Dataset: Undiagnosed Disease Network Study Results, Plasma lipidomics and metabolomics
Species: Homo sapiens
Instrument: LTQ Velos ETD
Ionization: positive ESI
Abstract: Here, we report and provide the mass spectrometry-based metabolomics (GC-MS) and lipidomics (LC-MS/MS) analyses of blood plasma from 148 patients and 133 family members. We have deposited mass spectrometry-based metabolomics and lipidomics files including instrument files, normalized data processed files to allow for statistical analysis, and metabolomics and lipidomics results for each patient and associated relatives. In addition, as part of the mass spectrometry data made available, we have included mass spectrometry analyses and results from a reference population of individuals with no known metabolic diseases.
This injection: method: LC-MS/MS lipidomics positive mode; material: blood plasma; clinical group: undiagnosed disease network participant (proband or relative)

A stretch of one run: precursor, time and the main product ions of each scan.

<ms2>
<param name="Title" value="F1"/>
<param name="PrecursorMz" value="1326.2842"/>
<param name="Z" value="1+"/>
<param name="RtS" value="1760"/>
<mz>674.9553 676.0458 727.7231 788.6292 841.7130 857.4849 969.7359 1083.3922 1085.3920 1175.5897 1214.2694 1281.2979 1292.0662 1304.6453 1309.0918 1309.7097 1310.3470 1315.1178</mz>
<y>288 821 575 436 357 357 533 455 874 433 408 767 383 319 999 450 548 809</y>
</ms2>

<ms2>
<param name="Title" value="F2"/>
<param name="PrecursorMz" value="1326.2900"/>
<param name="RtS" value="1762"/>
<mz>673.7994 674.5220 675.4548 696.6772 849.6638 956.8741 957.9661 1101.7518 1104.9465 1152.7523 1216.6530 1267.1998 1275.2177 1281.8140 1283.2102 1288.9866 1295.5748 1296.1975</mz>
<y>937 401 461 677 342 672 555 528 999 409 571 417 959 591 660 597 751 675</y>
</ms2>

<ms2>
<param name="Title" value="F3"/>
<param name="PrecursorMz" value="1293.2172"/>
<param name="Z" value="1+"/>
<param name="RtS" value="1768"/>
<mz>357.2138 375.2816 832.1977 860.8637 1041.8480 1110.7649 1175.2668 1177.3048 1230.2351 1231.1824 1233.3169 1235.1121 1237.9127 1248.9087 1250.1423 1256.8022 1274.6283 1275.2781</mz>
<y>154 150 152 170 160 202 224 182 141 247 461 260 194 188 147 142 203 999</y>
</ms2>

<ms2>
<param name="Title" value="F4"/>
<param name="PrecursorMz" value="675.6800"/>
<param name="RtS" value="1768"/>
<mz>135.1164 147.1168 148.1205 149.1323 161.1333 162.1357 175.1487 305.2456 306.2487 307.2520 369.3503 370.3552 371.3577</mz>
<y>25 47 23 31 49 22 25 833 999 353 73 187 113</y>
</ms2>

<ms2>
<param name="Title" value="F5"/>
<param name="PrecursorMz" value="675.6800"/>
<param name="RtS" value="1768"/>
<mz>305.2133 306.2248 307.2354 369.3872 370.4077</mz>
<y>861 999 300 30 47</y>
</ms2>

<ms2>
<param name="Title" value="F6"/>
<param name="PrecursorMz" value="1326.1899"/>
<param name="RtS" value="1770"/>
<mz>674.6972 839.7946 855.5414 866.5061 913.1916 926.9144 931.6844 934.7685 1034.0182 1092.5226 1094.0908 1137.5225 1178.1553 1275.6300 1296.2581 1307.4038 1308.7651 1309.6281</mz>
<y>999 332 384 490 218 469 205 573 250 456 232 223 277 335 350 226 461 234</y>
</ms2>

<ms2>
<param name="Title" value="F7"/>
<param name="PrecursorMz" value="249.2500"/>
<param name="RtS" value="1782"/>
<mz>118.1512 132.1488 231.1715</mz>
<y>288 999 87</y>
</ms2>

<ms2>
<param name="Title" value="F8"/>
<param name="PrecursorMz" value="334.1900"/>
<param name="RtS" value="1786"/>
<mz>93.8739 97.0643 101.0598 103.1220 104.9922 115.0744 123.0800 131.0694 176.1241 215.1284 245.1115 276.1939 316.1787 316.2274 329.0308</mz>
<y>94 199 92 82 267 111 94 141 86 999 85 75 86 134 82</y>
</ms2>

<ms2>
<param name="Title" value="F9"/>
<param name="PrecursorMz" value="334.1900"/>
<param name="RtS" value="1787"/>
<mz>97.1180 101.1124 115.1243 141.0954 149.0528 169.1389 171.1265 204.0864 215.1469 257.2890 273.2703 274.2005 275.1682 276.0461 298.2835 299.2020 316.2355 317.2457</mz>
<y>176 124 134 129 95 113 202 95 868 91 113 303 130 261 115 177 999 733</y>
</ms2>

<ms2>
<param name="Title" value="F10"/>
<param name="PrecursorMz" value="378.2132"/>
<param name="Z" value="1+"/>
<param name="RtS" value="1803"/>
<mz>97.0645 97.9977 99.0439 123.0804 132.0590 141.0910 168.0551 313.6874 318.2332 360.1111 360.2271 360.2828</mz>
<y>808 377 999 528 455 837 367 367 382 533 727 563</y>
</ms2>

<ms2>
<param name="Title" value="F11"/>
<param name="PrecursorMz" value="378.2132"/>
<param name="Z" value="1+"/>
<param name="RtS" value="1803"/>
<mz>99.0529 101.1276 113.0986 115.1371 123.1526 157.0619 195.1949 196.1458 248.0960 318.0755 319.1220 320.0518 332.2827 334.1580 335.3211 343.3606 360.2299 361.2507</mz>
<y>136 100 125 114 91 99 119 85 120 339 257 112 123 119 80 156 999 699</y>
</ms2>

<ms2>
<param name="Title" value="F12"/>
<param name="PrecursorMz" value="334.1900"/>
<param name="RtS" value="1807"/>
<mz>97.1253 101.0539 113.1207 115.0414 149.0580 157.1233 169.0495 171.1553 204.2249 215.1205 271.0906 274.0836 276.2455 289.2555 298.1238 299.2578 316.2054 317.1499</mz>
<y>198 217 135 164 125 133 171 200 144 587 122 224 275 240 130 302 999 940</y>
</ms2>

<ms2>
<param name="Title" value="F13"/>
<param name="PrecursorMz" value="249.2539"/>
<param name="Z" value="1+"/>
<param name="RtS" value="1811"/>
<mz>118.1205 132.1611 189.0873 231.1696</mz>
<y>289 999 26 100</y>
</ms2>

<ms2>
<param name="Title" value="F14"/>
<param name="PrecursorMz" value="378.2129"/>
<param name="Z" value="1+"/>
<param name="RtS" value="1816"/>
<mz>99.0744 101.1284 113.0956 115.0421 141.1460 157.0069 195.2454 247.9645 290.0838 293.0570 318.1483 319.1910 320.1934 334.2055 343.2077 360.1996 361.2810 369.1609</mz>
<y>123 86 120 103 99 124 106 129 105 123 344 170 113 76 208 999 653 66</y>
</ms2>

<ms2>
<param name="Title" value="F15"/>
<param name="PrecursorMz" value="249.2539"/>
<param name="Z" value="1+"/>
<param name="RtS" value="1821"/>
<mz>118.1165 132.1429 203.1298 231.1102</mz>
<y>275 999 22 75</y>
</ms2>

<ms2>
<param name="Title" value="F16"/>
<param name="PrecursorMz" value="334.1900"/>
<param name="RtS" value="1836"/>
<mz>97.0645 99.0441 101.0595 104.9922 113.0152 129.9830 139.9848 157.0852 187.1459 215.1275 261.7656 316.1902 326.8674 334.1948</mz>
<y>119 122 108 230 56 57 54 80 61 650 62 160 69 999</y>
</ms2>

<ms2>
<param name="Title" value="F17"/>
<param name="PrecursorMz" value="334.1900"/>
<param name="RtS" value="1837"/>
<mz>97.0376 100.9895 113.0312 123.0815 157.0339 169.1760 171.1208 215.1259 257.2129 274.0629 276.1084 288.2966 292.2116 298.2545 299.1602 306.2701 316.2107 317.1888</mz>
<y>131 155 154 124 125 157 121 420 122 269 210 149 135 172 149 110 999 716</y>
</ms2>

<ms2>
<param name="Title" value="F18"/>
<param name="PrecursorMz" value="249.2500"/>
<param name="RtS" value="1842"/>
<mz>118.1275 132.1136 231.1292</mz>
<y>290 999 115</y>
</ms2>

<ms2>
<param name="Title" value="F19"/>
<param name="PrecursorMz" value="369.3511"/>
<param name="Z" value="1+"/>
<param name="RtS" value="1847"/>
<mz>135.0968 147.1084 149.1416 161.1417 175.1495 189.1616 203.1811 215.1989 219.2029 233.2449 243.2370 257.2367 259.2619 273.2089 287.2024 309.1391 351.1894 369.3543</mz>
<y>104 94 65 112 89 83 88 71 56 98 182 114 100 80 113 70 131 999</y>
</ms2>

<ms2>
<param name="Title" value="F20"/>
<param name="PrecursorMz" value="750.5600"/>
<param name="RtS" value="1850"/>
<mz>494.6971 551.6097 576.3359 648.4806 665.2291 666.2344 676.6448 689.5490 690.5111 691.3355 692.2612 707.7918 714.6304 715.5258 731.6757 732.6135 733.6679 741.4280</mz>
<y>73 73 72 77 239 104 86 117 579 87 228 92 195 106 107 999 222 119</y>
</ms2>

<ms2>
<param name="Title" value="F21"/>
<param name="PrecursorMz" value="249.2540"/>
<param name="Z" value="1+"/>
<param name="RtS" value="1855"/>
<mz>118.1339 132.1665 189.1029 231.1721</mz>
<y>311 999 23 112</y>
</ms2>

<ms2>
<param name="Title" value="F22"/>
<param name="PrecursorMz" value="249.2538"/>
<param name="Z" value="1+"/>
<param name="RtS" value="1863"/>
<mz>118.0992 132.1334 189.2247 231.1879</mz>
<y>289 999 23 94</y>
</ms2>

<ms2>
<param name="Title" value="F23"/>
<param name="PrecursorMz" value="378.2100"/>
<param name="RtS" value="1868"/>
<mz>97.1322 99.0984 101.0916 109.1253 115.1327 123.1483 141.1685 157.1387 195.1143 248.1589 290.2614 318.2758 319.3521 320.3404 336.2637 343.2636 360.2859 361.2142</mz>
<y>99 238 98 95 117 94 123 111 106 110 107 328 259 155 101 103 999 629</y>
</ms2>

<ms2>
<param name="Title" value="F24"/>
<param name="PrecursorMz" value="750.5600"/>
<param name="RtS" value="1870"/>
<mz>493.4078 620.5079 636.5183 663.5098 665.2424 676.5891 689.8616 690.6762 692.3956 693.2809 706.8523 714.5695 715.6831 718.5542 723.9633 731.6901 732.7396 733.8139</mz>
<y>118 121 143 83 270 104 191 348 218 98 89 127 130 71 70 148 999 214</y>
</ms2>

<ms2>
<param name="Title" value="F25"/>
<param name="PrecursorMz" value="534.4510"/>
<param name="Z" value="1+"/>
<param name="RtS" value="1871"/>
<mz>403.2898 416.0166 421.3512 446.3193 449.1499 452.3463 471.2494 474.4972 475.3176 476.3696 477.2092 489.5422 491.3566 498.5928 499.3267 516.3945 517.3105 525.4026</mz>
<y>74 66 68 68 104 59 73 201 299 153 94 91 68 162 114 650 999 306</y>
</ms2>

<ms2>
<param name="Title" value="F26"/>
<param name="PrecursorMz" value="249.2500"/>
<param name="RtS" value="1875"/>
<mz>118.1320 132.1227 189.1694 231.1566</mz>
<y>321 999 25 88</y>
</ms2>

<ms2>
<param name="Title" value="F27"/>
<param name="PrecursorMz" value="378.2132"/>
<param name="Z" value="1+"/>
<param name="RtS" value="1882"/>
<mz>97.0643 99.0438 123.0805 141.0922 182.9026 219.9924 224.8458 257.1316 287.8995 318.2106 329.2939 330.1944 334.6594 341.6549 360.1217 360.1982 360.2669 363.7937</mz>
<y>508 999 749 635 348 400 370 380 361 513 441 485 405 371 500 404 747 360</y>
</ms2>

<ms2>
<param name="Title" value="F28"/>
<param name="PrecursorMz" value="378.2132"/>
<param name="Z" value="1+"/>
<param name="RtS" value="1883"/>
<mz>99.1068 101.0635 115.0750 123.1288 141.1758 157.1414 195.1942 290.3235 293.1166 318.2030 319.2506 320.1641 332.3400 342.1059 343.2082 359.2695 360.3172 361.1898</mz>
<y>156 142 175 115 129 183 89 140 84 487 131 97 94 88 198 104 999 589</y>
</ms2>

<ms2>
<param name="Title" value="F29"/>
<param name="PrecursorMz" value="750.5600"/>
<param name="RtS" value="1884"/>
<mz>567.4324 603.9231 605.4618 620.4547 626.9083 665.3915 666.2343 674.7139 676.4417 679.5925 689.6937 690.4462 691.2065 692.5195 714.4962 715.4490 732.5164 733.4984</mz>
<y>118 166 122 219 138 335 155 163 129 113 172 581 204 249 275 167 999 416</y>
</ms2>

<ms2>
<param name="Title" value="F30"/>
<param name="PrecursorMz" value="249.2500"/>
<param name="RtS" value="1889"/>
<mz>118.1458 132.1332 207.1132 231.1816</mz>
<y>266 999 22 97</y>
</ms2>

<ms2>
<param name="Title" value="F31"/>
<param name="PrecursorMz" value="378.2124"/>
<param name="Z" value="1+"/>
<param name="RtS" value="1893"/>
<mz>97.0644 99.0441 113.0587 123.0805 141.0911 227.0972 356.3839 360.2878 368.0043</mz>
<y>430 999 491 423 399 332 332 517 348</y>
</ms2>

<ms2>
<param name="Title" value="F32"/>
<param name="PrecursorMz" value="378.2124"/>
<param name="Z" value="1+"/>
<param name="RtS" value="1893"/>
<mz>99.0556 113.0637 115.0635 123.0656 137.0788 157.1515 248.2976 292.9701 318.2703 319.2653 320.1217 332.2226 334.2924 337.1006 342.3186 343.2657 360.2538 361.2259</mz>
<y>227 127 272 171 163 199 138 121 346 358 204 157 123 119 140 237 999 696</y>
</ms2>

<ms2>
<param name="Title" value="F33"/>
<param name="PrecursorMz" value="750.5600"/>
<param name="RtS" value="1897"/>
<mz>283.2794 477.7936 618.1516 619.6819 620.5012 634.4245 665.4361 676.6451 689.4249 690.4583 691.3498 692.4899 704.7297 714.3723 715.4802 732.6140 733.5828 741.6461</mz>
<y>89 95 100 148 202 87 307 215 190 556 103 224 95 109 236 999 334 117</y>
</ms2>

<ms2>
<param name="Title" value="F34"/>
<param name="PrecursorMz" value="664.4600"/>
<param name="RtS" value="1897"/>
<mz>95.0853 440.2066 495.2664 496.2695 551.3289 552.3322 607.3916 608.3949 647.5449 664.4659</mz>
<y>25 32 227 581 249 999 54 590 40 140</y>
</ms2>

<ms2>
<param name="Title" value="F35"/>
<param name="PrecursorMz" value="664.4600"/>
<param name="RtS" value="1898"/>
<mz>551.4188 552.3623 607.6180 608.4274 609.2384 629.5676 646.6030 647.6235</mz>
<y>33 119 177 999 24 27 48 41</y>
</ms2>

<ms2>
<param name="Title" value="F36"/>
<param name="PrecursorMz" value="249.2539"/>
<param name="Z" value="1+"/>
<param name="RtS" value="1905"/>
<mz>118.1478 132.1134 189.2055 207.1606 231.1773</mz>
<y>325 999 29 27 114</y>
</ms2>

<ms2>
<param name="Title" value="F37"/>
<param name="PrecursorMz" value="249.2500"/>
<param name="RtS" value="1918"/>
<mz>118.1509 132.1318 189.1565 231.1472</mz>
<y>282 999 20 117</y>
</ms2>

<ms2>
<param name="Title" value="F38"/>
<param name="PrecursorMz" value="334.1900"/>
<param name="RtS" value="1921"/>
<mz>92.9872 97.0648 99.0436 101.0592 104.9926 108.1091 113.0608 126.0168 169.0855 215.1281 295.6856 305.7534 316.1935 316.2190</mz>
<y>96 192 188 158 405 106 147 97 205 999 106 127 235 148</y>
</ms2>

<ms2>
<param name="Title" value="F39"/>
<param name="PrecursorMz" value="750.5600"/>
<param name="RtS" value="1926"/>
<mz>522.5161 560.9788 620.4528 626.7128 636.4815 664.3099 665.3268 689.6342 690.5964 691.8171 692.5477 693.3221 706.2248 714.1795 715.3522 731.9655 732.7778 733.6722</mz>
<y>114 100 127 100 104 99 227 238 512 224 212 163 184 151 196 165 999 253</y>
</ms2>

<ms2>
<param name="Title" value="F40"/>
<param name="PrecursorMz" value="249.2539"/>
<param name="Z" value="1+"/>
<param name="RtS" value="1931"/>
<mz>118.1382 132.1196 189.2269 203.2243 231.1613</mz>
<y>277 999 25 25 118</y>
</ms2>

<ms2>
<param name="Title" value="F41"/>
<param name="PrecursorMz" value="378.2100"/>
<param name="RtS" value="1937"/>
<mz>97.0681 99.1311 101.0919 113.1355 114.9387 123.1528 141.1546 155.0235 157.1378 248.2842 293.0439 318.2085 319.2566 332.3296 336.2573 343.2653 360.1942 361.2031</mz>
<y>88 152 75 105 177 142 92 100 134 106 111 463 196 92 129 196 999 606</y>
</ms2>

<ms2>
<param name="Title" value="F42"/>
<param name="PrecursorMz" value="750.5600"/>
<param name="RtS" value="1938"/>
<mz>283.2894 620.4381 636.4337 652.5892 662.5654 663.6105 665.3873 689.7836 690.4774 691.3331 692.5012 706.8354 714.0160 714.6353 715.5375 731.7697 732.6615 733.5173</mz>
<y>214 265 113 114 192 121 350 452 611 119 297 154 162 129 168 260 999 685</y>
</ms2>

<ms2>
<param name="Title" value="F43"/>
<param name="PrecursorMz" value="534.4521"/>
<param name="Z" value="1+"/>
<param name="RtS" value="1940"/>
<mz>348.2272 377.2475 404.2339 433.4313 439.3256 446.4156 447.2849 449.1560 471.1296 474.1814 475.1281 476.2364 477.2483 490.2489 499.2862 516.4062 517.3140 525.6078</mz>
<y>77 71 111 66 110 90 107 204 69 214 234 166 168 107 232 782 999 203</y>
</ms2>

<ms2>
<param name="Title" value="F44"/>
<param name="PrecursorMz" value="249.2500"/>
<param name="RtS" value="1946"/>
<mz>118.1238 132.0822 189.0624 231.1205</mz>
<y>282 999 31 106</y>
</ms2>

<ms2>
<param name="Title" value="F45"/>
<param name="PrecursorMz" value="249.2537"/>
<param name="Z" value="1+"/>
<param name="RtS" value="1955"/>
<mz>118.1611 132.1285 189.2015 203.1314 231.1617</mz>
<y>326 999 26 26 102</y>
</ms2>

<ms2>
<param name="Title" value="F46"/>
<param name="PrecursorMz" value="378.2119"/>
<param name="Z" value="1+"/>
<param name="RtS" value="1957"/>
<mz>97.0647 102.0595 105.1264 113.0601 115.0752 123.0807 141.0901 149.0852 360.1867 360.2834</mz>
<y>635 343 390 714 444 610 493 423 533 999</y>
</ms2>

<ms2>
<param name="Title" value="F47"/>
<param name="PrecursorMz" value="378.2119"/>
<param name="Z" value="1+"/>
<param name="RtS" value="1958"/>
<mz>99.0870 111.1462 113.0581 115.0844 248.1604 264.1155 290.3259 293.0232 315.0902 317.2271 318.2526 319.1777 320.1770 334.0064 342.2210 343.1623 360.2249 361.1789</mz>
<y>138 96 120 78 104 111 108 144 85 77 290 218 169 131 96 91 999 438</y>
</ms2>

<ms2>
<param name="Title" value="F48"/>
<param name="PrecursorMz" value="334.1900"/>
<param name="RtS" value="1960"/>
<mz>97.0646 99.0435 104.9925 115.0756 169.0859 212.8934 215.1281 249.0858 316.1936 316.2212 334.1947</mz>
<y>152 146 306 89 80 58 999 69 145 143 995</y>
</ms2>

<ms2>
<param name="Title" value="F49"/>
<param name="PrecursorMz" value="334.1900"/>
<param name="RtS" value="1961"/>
<mz>97.1198 99.1322 101.1101 113.0564 115.1401 149.0806 167.1098 169.1073 171.1250 215.2270 274.2791 275.9970 288.1084 290.1123 292.1148 299.2088 316.2566 317.1129</mz>
<y>134 85 166 141 224 115 93 181 188 675 273 119 124 130 162 252 999 914</y>
</ms2>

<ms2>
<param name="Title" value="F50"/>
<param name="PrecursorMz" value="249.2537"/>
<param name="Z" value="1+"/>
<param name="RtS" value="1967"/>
<mz>118.0922 132.0859 189.0600 191.1896 231.1071</mz>
<y>310 999 21 24 126</y>
</ms2>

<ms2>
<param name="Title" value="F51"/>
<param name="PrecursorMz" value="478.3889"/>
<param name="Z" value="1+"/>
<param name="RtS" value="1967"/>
<mz>365.2847 377.3271 379.2118 391.3058 393.1002 415.3461 418.2463 419.3516 420.2341 421.1114 433.2733 437.2004 443.2812 459.4216 460.3565 461.2772 469.2662 478.3862</mz>
<y>47 48 45 54 51 56 129 186 99 93 92 61 84 64 358 497 62 999</y>
</ms2>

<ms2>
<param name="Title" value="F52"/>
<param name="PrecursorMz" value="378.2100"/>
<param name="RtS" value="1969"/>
<mz>97.0900 111.1354 113.1387 115.1506 123.1592 141.1621 247.9912 290.2997 293.1784 318.1364 319.1627 320.2672 332.3528 334.2302 342.2740 343.2273 360.3254 361.3317</mz>
<y>232 124 224 214 134 133 191 105 134 445 194 167 97 112 99 171 999 702</y>
</ms2>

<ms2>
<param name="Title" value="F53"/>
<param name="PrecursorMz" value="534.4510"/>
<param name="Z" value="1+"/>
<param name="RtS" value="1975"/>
<mz>404.3484 446.3221 447.3563 449.1019 473.4165 474.4279 475.3022 476.2656 477.2077 490.2513 491.2808 498.2889 499.3235 515.8411 516.5416 517.4385 525.3374 526.1054</mz>
<y>88 122 121 235 128 483 199 249 211 120 110 205 281 179 999 969 372 277</y>
</ms2>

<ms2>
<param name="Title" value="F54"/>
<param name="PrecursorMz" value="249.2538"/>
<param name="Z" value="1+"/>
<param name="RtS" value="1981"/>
<mz>118.0914 132.1763 231.1665</mz>
<y>306 999 107</y>
</ms2>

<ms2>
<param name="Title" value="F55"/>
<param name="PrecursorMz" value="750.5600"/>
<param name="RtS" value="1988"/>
<mz>479.4786 618.3826 620.5416 636.5843 652.6937 662.5387 663.3602 665.3005 687.1926 690.4839 691.4937 692.4803 714.6367 715.5076 723.6166 732.6309 733.5797 750.5695</mz>
<y>34 35 39 40 33 35 35 97 32 207 55 89 43 43 33 301 176 999</y>
</ms2>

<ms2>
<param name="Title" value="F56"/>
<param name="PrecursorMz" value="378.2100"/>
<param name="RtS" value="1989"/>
<mz>99.0740 123.0631 157.1039 195.1592 248.1755 290.3220 293.1449 315.3153 316.1726 318.1919 319.2288 320.2221 334.2153 342.3077 343.2418 359.3481 360.3072 361.2805</mz>
<y>126 137 123 155 136 117 160 110 103 492 264 200 141 194 135 84 999 675</y>
</ms2>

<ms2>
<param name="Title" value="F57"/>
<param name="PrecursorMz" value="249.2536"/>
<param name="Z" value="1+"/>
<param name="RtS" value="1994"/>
<mz>118.1053 132.1367 189.1122 207.1538 231.1485</mz>
<y>318 999 27 25 122</y>
</ms2>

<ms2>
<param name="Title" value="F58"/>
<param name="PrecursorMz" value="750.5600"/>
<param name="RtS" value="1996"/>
<mz>493.4601 503.2766 620.4644 662.5280 663.5430 665.1355 666.0707 687.4163 689.7318 690.5623 691.4090 692.4240 706.7263 714.2493 715.2966 732.1220 732.8666 733.7234</mz>
<y>123 137 229 117 115 310 149 120 275 397 131 190 111 171 260 456 999 294</y>
</ms2>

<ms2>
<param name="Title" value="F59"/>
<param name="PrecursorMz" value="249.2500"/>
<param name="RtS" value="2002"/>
<mz>118.1329 132.1442 189.1220 203.0966 207.1891 231.1371</mz>
<y>262 999 22 32 21 119</y>
</ms2>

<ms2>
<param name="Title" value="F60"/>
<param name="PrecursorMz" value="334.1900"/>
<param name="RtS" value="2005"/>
<mz>97.0592 99.0968 101.0673 113.0937 131.1114 167.1609 169.1073 171.1454 215.1823 248.9501 271.2449 274.1340 275.1446 276.1349 290.2495 299.0877 316.2050 317.1684</mz>
<y>177 113 191 142 91 123 121 164 402 118 102 249 98 124 117 87 999 624</y>
</ms2>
